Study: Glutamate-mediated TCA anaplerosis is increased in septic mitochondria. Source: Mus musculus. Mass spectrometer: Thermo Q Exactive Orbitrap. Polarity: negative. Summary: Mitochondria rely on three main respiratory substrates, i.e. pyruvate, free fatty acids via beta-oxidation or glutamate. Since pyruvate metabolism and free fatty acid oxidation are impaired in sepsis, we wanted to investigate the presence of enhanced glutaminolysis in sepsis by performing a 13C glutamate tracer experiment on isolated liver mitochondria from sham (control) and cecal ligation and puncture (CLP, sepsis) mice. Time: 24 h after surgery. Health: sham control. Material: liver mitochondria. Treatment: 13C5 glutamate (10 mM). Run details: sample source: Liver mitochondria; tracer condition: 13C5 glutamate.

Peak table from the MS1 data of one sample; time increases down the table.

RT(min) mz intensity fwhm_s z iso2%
0.77 116.929 1.8e6 4 - -
0.77 105.020 1.4e6 2 - -
0.77 88.004 1.2e6 2 - -
0.77 96.960 5.9e5 2 - -
0.77 103.004 5.7e5 2 - -
0.77 102.020 5.4e5 2 - -
0.77 113.000 3.7e5 2 - -
0.77 165.041 2.9e5 2 - -
0.77 144.031 2.4e5 2 - -
0.77 147.030 2.3e5 2 - -
0.77 130.015 2.3e5 2 - -
0.79 179.015 3.8e6 7 1 -
0.79 221.025 3.1e6 7 1 37
0.79 139.000 1.0e6 3 - -
0.79 166.995 7.1e5 7 - -
0.79 164.999 6.2e5 7 - -
0.79 151.063 5.4e5 4 - -
0.79 161.046 4.1e5 7 - -
0.79 137.004 2.2e5 7 - -
0.80 207.010 6.5e5 7 - -
0.80 112.052 3.1e5 10 - -
0.81 132.868 2.3e5 6 - -
0.84 197.809 4.2e5 4 - -
0.84 195.811 3.3e5 4 - -
0.84 160.842 3.1e5 4 - -
0.84 199.806 1.9e5 4 - -
0.86 162.839 3.1e5 4 - -
0.87 291.990 3.2e5 7 - -
0.87 256.992 3.2e5 6 - -
0.87 192.994 2.6e5 7 - -
0.87 263.036 2.1e5 7 - -
0.88 187.010 1.3e6 4 1 14
0.88 159.015 2.4e5 5 1 25
0.89 202.027 9.7e5 15 1 7
0.89 176.981 1.9e5 4 - -
0.90 145.099 1.9e6 2 - -
0.90 233.000 4.3e5 22 - -
0.91 162.036 8.6e5 27 - -
0.91 204.046 3.5e5 27 - -
0.91 156.044 3.4e5 23 - -
